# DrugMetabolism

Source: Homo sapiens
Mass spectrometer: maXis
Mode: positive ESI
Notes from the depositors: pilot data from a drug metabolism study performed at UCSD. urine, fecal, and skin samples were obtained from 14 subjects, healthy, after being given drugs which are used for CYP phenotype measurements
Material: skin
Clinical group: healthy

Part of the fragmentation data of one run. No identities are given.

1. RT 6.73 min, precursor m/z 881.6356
87.0363 | 13%
99.0742 | 21%
101.0916 | 16%
108.0810 | 23%
117.0865 | 77%
137.1046 | 30%
157.1174 | 21%
159.1328 | 20%
175.1281 | 67%
195.1430 | 21%
204.1541 | 29%
215.1603 | 15%
233.1725 | 100%
234.1763 | 15%
262.1910 | 44%
291.2144 | 71%
292.2199 | 15%
320.2362 | 21%
320.7386 | 22%
349.2553 | 28%
407.2950 | 24%
436.3232 | 16%
465.3394 | 13%
483.3495 | 14%
541.3890 | 13%
852.1224 | 16%
879.5817 | 24%
880.0883 | 14%

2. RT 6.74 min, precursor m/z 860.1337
99.0752 | 41%
101.0902 | 30%
115.0701 | 34%
117.0857 | 59%
157.0995 | 45%
157.1180 | 41%
175.1291 | 60%
186.1211 | 100%
206.1372 | 26%
215.1434 | 67%
233.1730 | 52%
244.1635 | 78%
273.1847 | 79%
302.2047 | 60%
331.2262 | 45%
360.2487 | 24%
389.2533 | 57%
447.2928 | 62%
505.3351 | 58%
563.3773 | 82%
621.4169 | 72%
622.4202 | 24%
679.4619 | 57%
737.4998 | 56%
738.5026 | 25%
795.5435 | 42%
853.5895 | 29%
858.5773 | 58%

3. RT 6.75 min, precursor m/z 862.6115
99.0743 | 29%
101.0899 | 38%
117.0862 | 64%
157.1004 | 31%
157.1176 | 34%
175.1298 | 68%
186.1217 | 90%
215.1432 | 100%
233.1721 | 44%
244.1635 | 100%
273.1859 | 96%
291.2150 | 22%
302.2075 | 71%
302.7072 | 26%
331.2267 | 48%
360.2472 | 30%
389.2553 | 37%
447.2947 | 46%
505.3368 | 42%
563.3765 | 44%
621.4195 | 55%
679.4601 | 52%
737.5027 | 48%
795.5438 | 36%
853.5860 | 23%
858.5798 | 30%
859.0787 | 42%
859.5810 | 21%

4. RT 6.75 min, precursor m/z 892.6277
81.0239 | 30%
101.0890 | 47%
117.0846 | 81%
157.1194 | 50%
159.1343 | 31%
175.1294 | 91%
186.1212 | 100%
215.1426 | 80%
233.1729 | 63%
244.1632 | 57%
273.1864 | 69%
291.2165 | 53%
302.2063 | 45%
331.2242 | 82%
360.2507 | 34%
389.2655 | 42%
447.2931 | 52%
505.3376 | 82%
563.3815 | 77%
621.4219 | 79%
679.4618 | 81%
680.4692 | 36%
737.5012 | 73%
795.5449 | 47%
853.5826 | 48%
862.6186 | 41%
863.1116 | 45%
889.6627 | 62%

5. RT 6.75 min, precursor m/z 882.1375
99.0746 | 27%
101.0896 | 20%
108.0801 | 37%
115.0718 | 26%
117.0856 | 59%
137.1018 | 45%
157.1183 | 43%
159.1341 | 17%
166.1252 | 27%
175.1301 | 100%
195.1471 | 18%
204.1499 | 27%
224.1674 | 22%
233.1723 | 73%
234.1754 | 14%
262.1950 | 76%
291.2164 | 58%
291.7200 | 23%
309.2292 | 25%
320.2372 | 42%
349.2579 | 37%
387.2807 | 16%
425.3105 | 19%
523.3876 | 15%
541.3911 | 20%
657.4799 | 15%
880.0912 | 16%
880.5809 | 26%

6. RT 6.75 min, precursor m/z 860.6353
99.0747 | 38%
101.0902 | 40%
117.0853 | 77%
157.1014 | 32%
157.1178 | 48%
175.1292 | 73%
186.1208 | 99%
215.1433 | 85%
233.1724 | 56%
244.1637 | 96%
273.1844 | 100%
291.2143 | 29%
302.2055 | 84%
331.2268 | 56%
360.2481 | 38%
389.2520 | 57%
447.2907 | 85%
505.3377 | 69%
563.3766 | 63%
621.4172 | 70%
679.4616 | 58%
680.4630 | 26%
737.5030 | 67%
738.5038 | 26%
795.5424 | 55%
853.5822 | 38%
858.5799 | 38%
859.0779 | 49%

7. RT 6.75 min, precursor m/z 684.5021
83.0788 | 14%
87.0391 | 14%
99.0737 | 21%
101.0913 | 17%
108.0800 | 74%
115.0700 | 50%
117.0850 | 94%
137.1045 | 20%
157.1189 | 23%
159.1347 | 14%
166.1271 | 47%
175.1303 | 100%
176.1343 | 22%
177.1306 | 11%
195.1456 | 32%
204.1518 | 12%
233.1733 | 59%
262.1963 | 12%
291.2164 | 42%
309.2248 | 16%
365.1375 | 16%
366.1400 | 29%
367.1409 | 12%
367.2651 | 16%
425.3044 | 13%
483.3580 | 20%
681.5120 | 12%
682.5815 | 12%

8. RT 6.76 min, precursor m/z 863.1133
99.0748 | 37%
101.0902 | 34%
115.0700 | 23%
117.0858 | 59%
157.1003 | 31%
157.1186 | 34%
159.1336 | 20%
175.1295 | 69%
186.1216 | 89%
206.1361 | 24%
215.1429 | 84%
233.1732 | 50%
244.1637 | 100%
273.1851 | 85%
291.2138 | 17%
302.2069 | 73%
331.2254 | 60%
360.2481 | 30%
389.2527 | 31%
447.2945 | 43%
505.3380 | 39%
563.3762 | 53%
621.4193 | 46%
622.4189 | 18%
679.4625 | 45%
737.5041 | 43%
795.5442 | 27%
853.5807 | 21%

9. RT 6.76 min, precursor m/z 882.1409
87.0405 | 19%
99.0755 | 24%
101.0898 | 24%
108.0802 | 32%
115.0691 | 39%
117.0850 | 51%
137.1027 | 17%
157.1179 | 37%
159.1319 | 16%
166.1244 | 37%
175.1287 | 86%
176.1294 | 14%
195.1452 | 19%
204.1506 | 47%
233.1732 | 100%
262.1948 | 57%
291.2152 | 63%
292.2181 | 22%
309.2205 | 18%
320.2376 | 34%
349.2582 | 25%
367.2650 | 19%
407.2986 | 25%
425.3069 | 18%
541.3934 | 18%
879.5810 | 32%
880.0729 | 16%
880.5939 | 55%

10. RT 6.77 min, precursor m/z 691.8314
81.0230 | 46%
101.0845 | 22%
108.0804 | 100%
115.0700 | 22%
117.0855 | 82%
137.1027 | 49%
157.1019 | 27%
157.1188 | 34%
166.1230 | 54%
175.1310 | 77%
186.1205 | 42%
195.1466 | 37%
215.1435 | 20%
224.1623 | 21%
227.1985 | 88%
233.1761 | 87%
243.1599 | 23%
244.1625 | 47%
253.8460 | 23%
255.1564 | 27%
273.2018 | 21%
291.2159 | 24%
302.2094 | 22%
337.2616 | 22%
389.2405 | 28%
447.2914 | 22%
621.4146 | 30%
688.4976 | 20%

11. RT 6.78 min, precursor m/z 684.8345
87.0391 | 11%
99.0757 | 21%
101.0897 | 20%
108.0809 | 55%
115.0687 | 22%
116.0752 | 9%
117.0848 | 100%
137.1051 | 39%
157.1169 | 18%
159.1331 | 22%
166.1242 | 33%
175.1291 | 73%
176.1342 | 9%
195.1448 | 23%
204.1532 | 17%
224.1645 | 13%
233.1740 | 36%
234.1688 | 9%
291.2120 | 18%
292.2202 | 16%
337.1004 | 10%
350.2658 | 9%
366.1387 | 16%
367.2660 | 19%
407.2867 | 8%
408.3118 | 10%
425.3096 | 11%
681.5483 | 19%

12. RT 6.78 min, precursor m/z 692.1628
87.0364 | 17%
99.0749 | 40%
101.0884 | 16%
108.0799 | 100%
115.0680 | 22%
117.0868 | 47%
137.1008 | 34%
157.1160 | 17%
159.1258 | 29%
166.1232 | 67%
175.1276 | 66%
186.1227 | 14%
195.1467 | 64%
215.1429 | 23%
224.1739 | 32%
227.1980 | 73%
233.1754 | 27%
234.1717 | 15%
235.1608 | 15%
273.1882 | 50%
291.2096 | 36%
389.2500 | 17%
390.2635 | 15%
425.3128 | 16%
505.3318 | 17%
563.3889 | 33%
564.3791 | 17%
621.4196 | 25%

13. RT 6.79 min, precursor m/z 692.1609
99.0719 | 14%
108.0807 | 64%
109.0849 | 13%
115.0717 | 16%
117.0853 | 100%
137.0990 | 17%
157.1027 | 15%
157.1212 | 14%
159.1356 | 13%
166.1223 | 32%
175.1306 | 52%
176.1340 | 16%
195.1453 | 43%
215.1450 | 15%
224.1687 | 31%
227.1981 | 75%
227.2451 | 14%
228.2022 | 30%
233.1696 | 45%
244.1602 | 18%
302.2030 | 14%
309.2254 | 13%
349.2612 | 12%
447.2969 | 20%
505.3389 | 17%
563.3730 | 14%
621.4299 | 16%
622.4206 | 13%

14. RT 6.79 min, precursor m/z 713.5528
87.0374 | 5%
99.0727 | 5%
115.0707 | 4%
117.0861 | 3%
157.1178 | 3%
175.1317 | 8%
178.1266 | 3%
180.1732 | 3%
215.1446 | 4%
233.1705 | 5%
262.1974 | 3%
273.1840 | 4%
331.7237 | 3%
337.9070 | 3%
350.7116 | 3%
366.1500 | 4%
393.7629 | 3%
438.3049 | 3%
618.4528 | 3%
621.4307 | 3%
690.0364 | 3%
710.4612 | 5%
710.8134 | 4%
711.1263 | 3%
711.4969 | 4%
711.5307 | 7%
711.5864 | 3%
713.5557 | 100%

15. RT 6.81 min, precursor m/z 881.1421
87.0374 | 18%
99.0733 | 17%
101.0916 | 32%
108.0795 | 52%
115.0697 | 37%
117.0863 | 96%
137.1009 | 33%
157.1221 | 16%
159.1340 | 21%
166.1235 | 49%
175.1296 | 100%
195.1463 | 35%
204.1521 | 31%
224.1681 | 27%
233.1722 | 100%
234.1782 | 13%
262.1964 | 20%
291.2141 | 37%
292.2203 | 11%
320.2390 | 18%
320.7374 | 20%
349.2603 | 21%
378.2820 | 16%
387.2845 | 12%
407.3026 | 17%
425.3000 | 10%
436.3170 | 12%
541.4010 | 18%

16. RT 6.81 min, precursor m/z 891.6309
99.0753 | 42%
101.0889 | 50%
115.0704 | 44%
117.0860 | 100%
157.0967 | 36%
157.1184 | 39%
175.1302 | 88%
185.1138 | 57%
186.1207 | 67%
215.1418 | 68%
233.1735 | 43%
244.1633 | 60%
273.1912 | 30%
291.2179 | 35%
302.2078 | 63%
331.2233 | 35%
355.0728 | 33%
360.2507 | 32%
389.2606 | 38%
447.2934 | 42%
503.3256 | 34%
563.3749 | 58%
679.4576 | 55%
853.5885 | 32%
887.6093 | 86%
888.1001 | 78%
888.6182 | 52%
889.6553 | 70%

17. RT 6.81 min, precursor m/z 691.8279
87.0375 | 14%
99.0746 | 14%
101.0875 | 9%
108.0807 | 31%
115.0709 | 26%
117.0861 | 64%
137.1033 | 22%
157.1165 | 20%
166.1226 | 35%
175.1287 | 43%
177.1182 | 10%
185.1116 | 9%
186.1199 | 17%
215.1449 | 19%
224.1695 | 13%
227.1976 | 100%
228.2001 | 18%
233.1740 | 23%
273.1901 | 10%
279.1964 | 10%
291.7234 | 14%
302.2077 | 9%
447.2914 | 14%
505.3433 | 20%
563.3732 | 14%
621.4160 | 17%
679.4630 | 11%
689.4897 | 9%

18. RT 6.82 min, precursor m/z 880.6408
87.0370 | 13%
99.0739 | 23%
101.0895 | 24%
108.0788 | 14%
115.0698 | 40%
117.0855 | 47%
137.1028 | 25%
157.1173 | 29%
159.1349 | 17%
166.1239 | 36%
173.1163 | 15%
175.1286 | 100%
200.1198 | 10%
204.1537 | 29%
215.1604 | 10%
224.1685 | 11%
233.1722 | 80%
262.1930 | 50%
291.2156 | 60%
291.7156 | 10%
320.2372 | 23%
320.7373 | 10%
349.2587 | 27%
367.2683 | 11%
425.3087 | 10%
465.3492 | 10%
483.3527 | 13%
599.4334 | 16%

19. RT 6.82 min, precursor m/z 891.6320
101.0904 | 37%
115.0678 | 33%
117.0869 | 43%
157.1014 | 29%
157.1188 | 29%
175.1302 | 76%
185.1127 | 31%
186.1219 | 42%
214.1336 | 38%
233.1720 | 29%
244.1641 | 74%
273.1847 | 64%
302.2068 | 33%
331.2203 | 33%
360.2448 | 26%
371.1057 | 32%
387.2356 | 26%
389.2595 | 33%
563.3736 | 41%
621.4218 | 33%
679.4651 | 45%
737.4989 | 26%
887.6124 | 64%
888.1002 | 100%
888.6013 | 66%
888.6469 | 46%
889.0997 | 28%
889.6544 | 34%

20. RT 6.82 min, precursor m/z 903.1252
115.0745 | 3%
117.0828 | 5%
159.1325 | 3%
175.1342 | 3%
185.1145 | 4%
186.1185 | 6%
215.1529 | 3%
233.1736 | 4%
244.1708 | 3%
264.1876 | 4%
273.1917 | 4%
291.2190 | 6%
389.2538 | 3%
445.2790 | 3%
447.3044 | 3%
621.4109 | 3%
679.4780 | 3%
737.5040 | 3%
738.4991 | 3%
793.5219 | 3%
795.5454 | 3%
899.6375 | 7%
899.9639 | 3%
900.1354 | 9%
900.6411 | 11%
901.1310 | 5%
901.6152 | 61%
903.1218 | 100%

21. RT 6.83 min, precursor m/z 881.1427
87.0379 | 14%
99.0747 | 23%
101.0903 | 32%
108.0805 | 23%
115.0699 | 52%
117.0864 | 65%
137.1017 | 35%
157.1186 | 32%
159.1326 | 15%
166.1240 | 33%
173.1136 | 7%
175.1301 | 98%
176.1344 | 9%
195.1438 | 12%
204.1511 | 45%
231.1571 | 9%
233.1731 | 100%
234.1768 | 8%
262.1948 | 46%
291.2155 | 53%
309.2234 | 11%
320.2375 | 15%
349.2578 | 23%
367.2681 | 12%
407.3051 | 10%
425.3133 | 14%
483.3543 | 12%
541.3903 | 9%

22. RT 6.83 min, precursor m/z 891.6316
99.0738 | 29%
101.0898 | 23%
115.0706 | 42%
117.0861 | 64%
157.1209 | 24%
175.1287 | 60%
186.1200 | 51%
215.1444 | 42%
233.1721 | 32%
244.1652 | 49%
273.1854 | 53%
302.2072 | 40%
302.7046 | 25%
331.2277 | 26%
445.2798 | 33%
447.2968 | 29%
505.3341 | 27%
561.3655 | 21%
621.4161 | 29%
677.4443 | 21%
679.4630 | 36%
737.5082 | 24%
795.5397 | 21%
853.5887 | 31%
887.6005 | 94%
888.0999 | 100%
888.6021 | 63%
889.1105 | 22%

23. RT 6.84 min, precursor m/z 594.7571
81.0240 | 22%
87.0376 | 41%
89.0571 | 23%
97.0597 | 18%
99.0749 | 50%
101.0884 | 16%
108.0819 | 100%
115.0693 | 27%
117.0846 | 61%
137.1030 | 96%
153.1223 | 15%
157.0980 | 35%
157.1203 | 27%
166.1257 | 25%
175.1308 | 93%
195.8025 | 65%
196.1360 | 32%
214.1365 | 18%
215.1477 | 46%
224.1693 | 28%
233.1729 | 44%
244.1616 | 19%
264.1774 | 16%
273.1911 | 32%
445.2832 | 32%
447.2948 | 16%
505.3322 | 15%
563.3731 | 21%

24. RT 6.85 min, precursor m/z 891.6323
99.0737 | 27%
101.0904 | 39%
115.0701 | 28%
117.0861 | 59%
157.1195 | 32%
159.1332 | 25%
175.1309 | 56%
186.1227 | 59%
215.1438 | 64%
233.1732 | 51%
243.1549 | 24%
244.1648 | 47%
272.1781 | 26%
273.1867 | 77%
302.2056 | 41%
331.2290 | 42%
360.2496 | 26%
389.2541 | 35%
447.2989 | 29%
563.3776 | 29%
621.4158 | 42%
679.4651 | 34%
735.4888 | 23%
737.4995 | 30%
795.5441 | 24%
887.5979 | 67%
888.1046 | 100%
888.6063 | 54%

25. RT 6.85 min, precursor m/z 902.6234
101.0906 | 1%
117.0824 | 2%
157.1008 | 2%
157.1167 | 2%
175.1310 | 4%
186.1209 | 2%
233.1690 | 3%
302.2082 | 2%
313.1959 | 1%
331.2157 | 1%
389.2723 | 1%
447.2914 | 2%
505.3383 | 3%
563.3760 | 2%
621.4284 | 1%
622.4231 | 2%
679.4631 | 2%
737.4943 | 1%
737.5325 | 2%
738.4999 | 1%
795.5479 | 2%
853.5805 | 2%
899.1480 | 4%
899.6513 | 2%
899.7076 | 1%
900.1400 | 8%
900.6443 | 15%
902.6213 | 100%

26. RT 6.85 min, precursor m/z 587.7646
81.0648 | 6%
87.0376 | 23%
99.0744 | 23%
108.0802 | 68%
115.0709 | 35%
117.0864 | 100%
118.0907 | 8%
137.1031 | 53%
145.1002 | 5%
157.1201 | 17%
158.1220 | 8%
160.1405 | 5%
166.1244 | 29%
175.1299 | 83%
176.1338 | 5%
195.1435 | 10%
204.1552 | 10%
224.1628 | 7%
231.1587 | 8%
233.1721 | 28%
234.1762 | 6%
262.1940 | 6%
286.2711 | 5%
291.2151 | 12%
407.2961 | 6%
425.3200 | 6%
558.0160 | 16%
586.0475 | 10%

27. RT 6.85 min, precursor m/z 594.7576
81.0251 | 23%
81.0614 | 12%
99.0765 | 15%
101.0896 | 17%
108.0807 | 75%
115.0692 | 41%
117.0864 | 100%
137.1033 | 60%
157.1157 | 34%
166.1263 | 23%
175.1306 | 47%
176.1338 | 12%
186.1205 | 28%
195.1463 | 36%
195.8038 | 30%
204.1469 | 13%
215.1472 | 32%
224.1688 | 27%
233.1725 | 47%
242.8751 | 14%
291.2141 | 15%
331.2126 | 11%
389.2663 | 22%
445.2668 | 14%
447.2902 | 23%
505.3368 | 13%
561.3548 | 13%
592.4656 | 11%

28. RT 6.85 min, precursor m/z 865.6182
99.0759 | 28%
101.0910 | 26%
108.0840 | 11%
115.0702 | 41%
117.0860 | 100%
137.1024 | 20%
157.1190 | 18%
159.1353 | 28%
175.1298 | 52%
186.1216 | 42%
195.1459 | 18%
204.1526 | 31%
215.1422 | 29%
224.1715 | 13%
233.1722 | 66%
244.1654 | 24%
262.1957 | 24%
273.1858 | 35%
291.2141 | 20%
302.2035 | 20%
331.2267 | 20%
389.2535 | 15%
447.2892 | 30%
563.3823 | 14%
621.4227 | 17%
679.4481 | 18%
737.4965 | 24%
853.5870 | 17%

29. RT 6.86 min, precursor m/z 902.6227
99.0732 | 2%
117.0855 | 2%
157.1191 | 2%
175.1328 | 2%
186.1221 | 3%
215.1425 | 1%
233.1751 | 1%
244.1643 | 1%
273.1862 | 1%
302.7106 | 1%
429.2814 | 1%
447.2942 | 1%
505.3298 | 1%
563.3788 | 2%
621.4222 | 2%
679.4689 | 2%
737.4995 | 1%
738.5051 | 1%
795.5428 | 2%
853.5862 | 1%
891.6439 | 1%
892.1171 | 1%
892.6357 | 1%
899.1369 | 3%
899.6406 | 3%
900.1450 | 12%
900.6474 | 11%
902.6212 | 100%

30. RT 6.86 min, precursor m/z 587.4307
79.0594 | 4%
87.0379 | 15%
99.0742 | 26%
101.0893 | 8%
108.0812 | 67%
115.0703 | 23%
117.0863 | 100%
118.0875 | 6%
137.1016 | 33%
146.1107 | 6%
157.1195 | 17%
166.1240 | 25%
175.1292 | 59%
176.1341 | 6%
195.1462 | 8%
204.1504 | 13%
233.1742 | 35%
262.1955 | 4%
291.2180 | 19%
292.2221 | 5%
303.1978 | 5%
309.2219 | 5%
349.2615 | 7%
367.2694 | 6%
425.3121 | 7%
426.3142 | 5%
541.3928 | 5%
558.0170 | 7%

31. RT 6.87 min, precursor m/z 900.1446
101.0939 | 16%
108.0794 | 13%
115.0692 | 27%
117.0854 | 31%
157.1008 | 17%
157.1197 | 18%
175.1278 | 24%
244.1619 | 13%
273.1881 | 26%
291.2216 | 18%
313.1962 | 15%
389.2502 | 21%
447.2971 | 34%
505.3270 | 15%
563.3789 | 37%
564.3744 | 13%
621.4148 | 43%
679.4688 | 21%
737.5085 | 19%
795.5423 | 35%
796.5551 | 16%
853.5844 | 20%
854.5886 | 14%
896.1024 | 19%
896.5861 | 17%
897.6583 | 18%
898.1893 | 19%
900.1484 | 100%

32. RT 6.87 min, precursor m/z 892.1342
99.0746 | 30%
101.0912 | 44%
115.0710 | 27%
117.0861 | 74%
157.1180 | 46%
159.1348 | 21%
175.1307 | 63%
186.1222 | 63%
215.1428 | 64%
233.1719 | 40%
235.1579 | 28%
244.1636 | 100%
273.1852 | 91%
302.2058 | 88%
302.7079 | 32%
331.2277 | 49%
360.2483 | 42%
389.2534 | 32%
447.3017 | 33%
505.3360 | 42%
563.3753 | 40%
621.4199 | 45%
679.4589 | 42%
737.5028 | 40%
795.5446 | 30%
853.5862 | 25%
888.0978 | 60%
888.6042 | 48%

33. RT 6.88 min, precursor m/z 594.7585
79.0593 | 13%
81.0243 | 12%
87.0375 | 32%
99.0736 | 21%
108.0804 | 100%
115.0698 | 33%
117.0863 | 84%
137.1020 | 71%
157.0958 | 16%
157.1210 | 17%
166.1258 | 47%
175.1307 | 84%
177.1203 | 21%
186.1210 | 33%
195.1442 | 18%
195.8000 | 29%
215.1472 | 40%
233.1758 | 42%
253.1884 | 13%
264.1785 | 13%
291.2175 | 12%
389.2520 | 20%
425.3120 | 12%
447.2906 | 24%
503.3080 | 11%
505.3283 | 24%
561.3803 | 12%
563.3778 | 18%

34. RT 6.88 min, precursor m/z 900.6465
117.0871 | 12%
157.1167 | 17%
175.1315 | 13%
186.1209 | 26%
215.1434 | 21%
233.1699 | 10%
244.1669 | 18%
273.1879 | 20%
302.2062 | 17%
389.2493 | 22%
447.2878 | 16%
505.3279 | 13%
563.3752 | 23%
564.3811 | 16%
619.3985 | 12%
621.4172 | 19%
622.4178 | 11%
679.4545 | 24%
737.5005 | 24%
738.5032 | 9%
795.5414 | 17%
853.5831 | 17%
854.5823 | 11%
891.6360 | 8%
897.6638 | 11%
898.6739 | 13%
899.1440 | 30%
900.6496 | 100%

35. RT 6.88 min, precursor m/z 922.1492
99.0730 | 32%
101.0909 | 31%
115.0702 | 35%
117.0849 | 95%
157.1167 | 66%
175.1312 | 73%
186.1209 | 75%
215.1433 | 82%
233.1730 | 72%
244.1616 | 63%
272.1770 | 33%
273.1852 | 82%
291.2151 | 43%
302.2052 | 100%
331.2286 | 47%
360.2494 | 45%
389.2654 | 44%
418.2942 | 36%
447.2929 | 75%
505.3372 | 51%
563.3768 | 80%
621.4181 | 45%
679.4614 | 40%
737.5048 | 48%
853.5822 | 30%
891.6261 | 46%
892.1424 | 40%
911.6256 | 33%

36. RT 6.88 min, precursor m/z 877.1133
87.0372 | 12%
99.0749 | 34%
101.0906 | 22%
108.0802 | 44%
115.0702 | 40%
117.0857 | 74%
137.1014 | 35%
157.1187 | 35%
159.1324 | 16%
166.1240 | 36%
173.1163 | 9%
175.1297 | 100%
195.1468 | 19%
204.1526 | 29%
215.1608 | 11%
224.1680 | 16%
233.1729 | 93%
262.1940 | 35%
291.2156 | 34%
309.2307 | 10%
349.2584 | 16%
367.2688 | 11%
407.2999 | 13%
425.3127 | 12%
483.3477 | 14%
599.4365 | 11%
873.6073 | 13%
874.1039 | 15%

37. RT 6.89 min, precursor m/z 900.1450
87.0383 | 6%
99.0722 | 7%
115.0701 | 8%
117.0869 | 7%
157.1179 | 9%
159.1349 | 5%
175.1295 | 24%
186.1189 | 10%
215.1431 | 6%
233.1752 | 9%
244.1634 | 7%
264.1787 | 7%
273.1860 | 10%
302.2036 | 8%
313.1932 | 7%
389.2542 | 9%
447.2880 | 15%
505.3267 | 12%
506.3362 | 7%
563.3718 | 13%
621.4208 | 18%
679.4583 | 13%
680.4666 | 9%
737.5043 | 14%
795.5472 | 11%
853.5845 | 7%
898.1801 | 10%
900.1436 | 100%

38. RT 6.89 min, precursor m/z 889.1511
99.0739 | 50%
101.0904 | 37%
115.0704 | 35%
117.0863 | 86%
157.1028 | 30%
157.1186 | 50%
175.1296 | 75%
186.1207 | 87%
206.1382 | 27%
215.1433 | 95%
233.1723 | 57%
244.1633 | 81%
273.1861 | 100%
302.2081 | 74%
331.2269 | 46%
389.2499 | 55%
447.2938 | 59%
505.3341 | 62%
563.3777 | 50%
564.3804 | 32%
619.4045 | 24%
621.4163 | 57%
679.4597 | 69%
680.4622 | 33%
737.5016 | 68%
795.5443 | 67%
853.5851 | 45%
887.6006 | 93%

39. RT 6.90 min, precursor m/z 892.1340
99.0741 | 33%
101.0904 | 37%
115.0705 | 26%
117.0860 | 72%
157.0998 | 23%
157.1182 | 39%
175.1293 | 62%
186.1208 | 78%
215.1419 | 76%
233.1723 | 36%
235.1590 | 19%
244.1642 | 80%
273.1849 | 100%
302.2056 | 78%
302.7060 | 23%
331.2275 | 48%
360.2482 | 39%
389.2570 | 30%
447.2941 | 37%
505.3373 | 50%
563.3787 | 36%
621.4205 | 43%
679.4597 | 47%
737.5002 | 43%
795.5427 | 35%
853.5831 | 24%
888.1019 | 34%
888.6058 | 22%

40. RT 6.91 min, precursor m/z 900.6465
87.0399 | 13%
99.0751 | 19%
115.0707 | 9%
117.0868 | 18%
157.1179 | 18%
175.1322 | 18%
186.1210 | 19%
215.1416 | 23%
233.1707 | 14%
274.1919 | 9%
302.2084 | 22%
331.2187 | 10%
389.2445 | 14%
447.2954 | 23%
505.3371 | 28%
563.3760 | 28%
621.4161 | 30%
623.4276 | 11%
679.4589 | 20%
737.5055 | 28%
795.5351 | 16%
796.5427 | 10%
853.5856 | 20%
897.6595 | 13%
898.1640 | 17%
898.6688 | 14%
899.1456 | 18%
900.6484 | 100%

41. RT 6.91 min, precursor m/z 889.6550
99.0747 | 41%
101.0901 | 40%
115.0705 | 28%
117.0859 | 79%
157.1012 | 33%
157.1183 | 49%
175.1300 | 89%
186.1209 | 81%
206.1368 | 37%
215.1424 | 97%
233.1727 | 56%
244.1642 | 96%
273.1851 | 100%
302.2079 | 81%
302.7072 | 25%
331.2286 | 67%
360.2469 | 28%
389.2505 | 51%
447.2940 | 61%
505.3348 | 64%
563.3745 | 67%
621.4173 | 73%
679.4586 | 69%
737.5023 | 63%
795.5427 | 68%
853.5849 | 38%
887.5990 | 50%
888.1022 | 65%

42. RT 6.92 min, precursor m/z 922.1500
101.0896 | 49%
115.0699 | 34%
117.0853 | 37%
157.0981 | 44%
159.1332 | 44%
175.1292 | 91%
186.1216 | 67%
206.1368 | 45%
215.1413 | 77%
233.1726 | 69%
244.1638 | 93%
273.1864 | 92%
299.7304 | 34%
302.2056 | 100%
331.2288 | 64%
340.2324 | 38%
360.2487 | 42%
389.2554 | 51%
429.2879 | 33%
447.2944 | 64%
505.3354 | 37%
563.3768 | 78%
621.4180 | 62%
679.4630 | 81%
737.5018 | 70%
795.5409 | 60%
891.6257 | 52%
892.6411 | 36%

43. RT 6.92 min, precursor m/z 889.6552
99.0749 | 40%
101.0903 | 34%
117.0860 | 89%
157.1003 | 33%
157.1187 | 40%
175.1289 | 68%
186.1215 | 100%
215.1435 | 75%
233.1721 | 59%
244.1639 | 91%
273.1852 | 84%
291.2173 | 34%
302.2061 | 74%
331.2251 | 45%
360.2499 | 29%
389.2532 | 61%
447.2914 | 83%
505.3365 | 60%
563.3768 | 73%
621.4172 | 92%
679.4572 | 82%
680.4620 | 29%
737.5024 | 89%
738.5042 | 37%
795.5446 | 64%
853.5833 | 48%
887.5953 | 44%
888.1026 | 45%

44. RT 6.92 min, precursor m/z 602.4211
117.0844 | 58%
174.0683 | 25%
175.1290 | 38%
186.1216 | 28%
193.7711 | 40%
203.0988 | 21%
213.1147 | 21%
227.1994 | 100%
228.2058 | 21%
232.1091 | 34%
233.1737 | 22%
244.1631 | 25%
247.8302 | 23%
248.1646 | 43%
249.0589 | 19%
302.2046 | 22%
319.1832 | 28%
328.1859 | 21%
357.2035 | 19%
380.2459 | 37%
380.7515 | 21%
409.2675 | 25%
438.2888 | 25%
438.7875 | 20%
447.2899 | 33%
467.3104 | 25%
505.3288 | 29%
563.3796 | 22%

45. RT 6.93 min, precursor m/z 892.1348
99.0741 | 31%
101.0906 | 35%
115.0698 | 21%
117.0858 | 69%
157.1183 | 38%
159.1346 | 20%
175.1295 | 71%
186.1212 | 71%
206.1376 | 23%
215.1431 | 85%
233.1723 | 45%
244.1641 | 90%
273.1854 | 100%
291.2146 | 24%
302.2065 | 76%
302.7076 | 21%
331.2272 | 55%
360.2509 | 29%
389.2572 | 37%
418.2911 | 18%
447.2945 | 44%
505.3350 | 45%
563.3776 | 46%
621.4205 | 48%
679.4604 | 48%
737.5019 | 52%
795.5432 | 44%
853.5865 | 26%

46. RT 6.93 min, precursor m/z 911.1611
87.0389 | 17%
99.0746 | 25%
101.0902 | 20%
108.0799 | 38%
115.0726 | 19%
117.0851 | 64%
137.1014 | 27%
157.1184 | 30%
159.1302 | 14%
166.1242 | 20%
175.1285 | 100%
204.1520 | 14%
233.1730 | 97%
262.1930 | 37%
290.1515 | 25%
291.2135 | 52%
291.7191 | 14%
320.2411 | 38%
329.2428 | 13%
349.2599 | 26%
367.2700 | 13%
407.2956 | 13%
416.3065 | 20%
425.3133 | 15%
483.3519 | 15%
908.5934 | 23%
909.1040 | 25%
909.6049 | 38%

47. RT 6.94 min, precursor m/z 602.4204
87.0380 | 20%
108.0794 | 18%
115.0693 | 16%
117.0868 | 44%
137.1038 | 18%
155.0763 | 14%
166.1236 | 24%
175.0685 | 15%
193.7702 | 12%
194.1036 | 20%
203.0903 | 23%
213.1176 | 20%
213.7833 | 19%
227.1968 | 100%
232.1137 | 15%
247.8284 | 25%
248.1622 | 13%
273.1848 | 21%
319.1773 | 18%
380.2496 | 16%
380.7430 | 28%
389.2492 | 13%
438.2901 | 15%
447.2944 | 22%
467.3099 | 25%
487.3234 | 15%
496.3250 | 15%
505.3309 | 14%

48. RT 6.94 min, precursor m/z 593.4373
81.0241 | 26%
87.0373 | 23%
99.0744 | 21%
108.0812 | 100%
115.0719 | 17%
117.0860 | 99%
137.1037 | 80%
157.1006 | 21%
157.1180 | 32%
166.1232 | 60%
175.1295 | 89%
186.1204 | 40%
195.1467 | 43%
195.8009 | 42%
196.1366 | 20%
204.1520 | 23%
215.1435 | 20%
233.1734 | 69%
235.1644 | 17%
244.1651 | 27%
253.8456 | 13%
367.2751 | 13%
389.2497 | 22%
429.2853 | 14%
447.2976 | 33%
448.2929 | 14%
505.3323 | 32%
563.3765 | 34%

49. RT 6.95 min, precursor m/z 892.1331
99.0747 | 41%
101.0905 | 43%
115.0703 | 23%
117.0860 | 86%
157.1001 | 22%
157.1182 | 38%
175.1305 | 69%
186.1209 | 83%
206.1367 | 24%
215.1426 | 88%
233.1721 | 47%
244.1649 | 86%
273.1856 | 100%
291.2141 | 31%
302.2075 | 85%
302.7078 | 23%
331.2262 | 51%
360.2484 | 39%
389.2596 | 43%
447.2952 | 52%
505.3372 | 50%
563.3767 | 45%
621.4192 | 47%
679.4605 | 60%
680.4672 | 21%
737.5015 | 46%
795.5443 | 44%
853.5838 | 32%

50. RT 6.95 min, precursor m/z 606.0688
108.0791 | 22%
115.0695 | 16%
117.0851 | 53%
155.0766 | 41%
174.0700 | 17%
175.0882 | 22%
175.1293 | 41%
193.7697 | 58%
194.1059 | 26%
203.0874 | 18%
213.1175 | 37%
213.7882 | 18%
214.1187 | 23%
215.1518 | 17%
227.1978 | 100%
228.2000 | 22%
233.1728 | 29%
251.8118 | 17%
261.1317 | 23%
271.8320 | 21%
290.1561 | 29%
291.2111 | 18%
328.1818 | 22%
329.1788 | 20%
357.1991 | 19%
386.2205 | 17%
386.7329 | 18%
603.4612 | 26%

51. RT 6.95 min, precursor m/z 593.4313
81.0247 | 22%
87.0363 | 23%
99.0736 | 36%
101.0913 | 20%
108.0811 | 91%
115.0701 | 31%
117.0855 | 97%
137.1037 | 58%
157.1156 | 28%
166.1239 | 51%
175.1306 | 100%
176.1344 | 15%
186.1227 | 40%
195.1447 | 28%
195.8020 | 36%
204.1519 | 20%
206.1365 | 26%
215.1455 | 52%
224.1665 | 19%
233.1709 | 93%
244.1690 | 14%
273.1870 | 17%
302.2071 | 15%
389.2520 | 21%
447.2899 | 50%
448.3020 | 16%
505.3283 | 42%
563.3788 | 28%
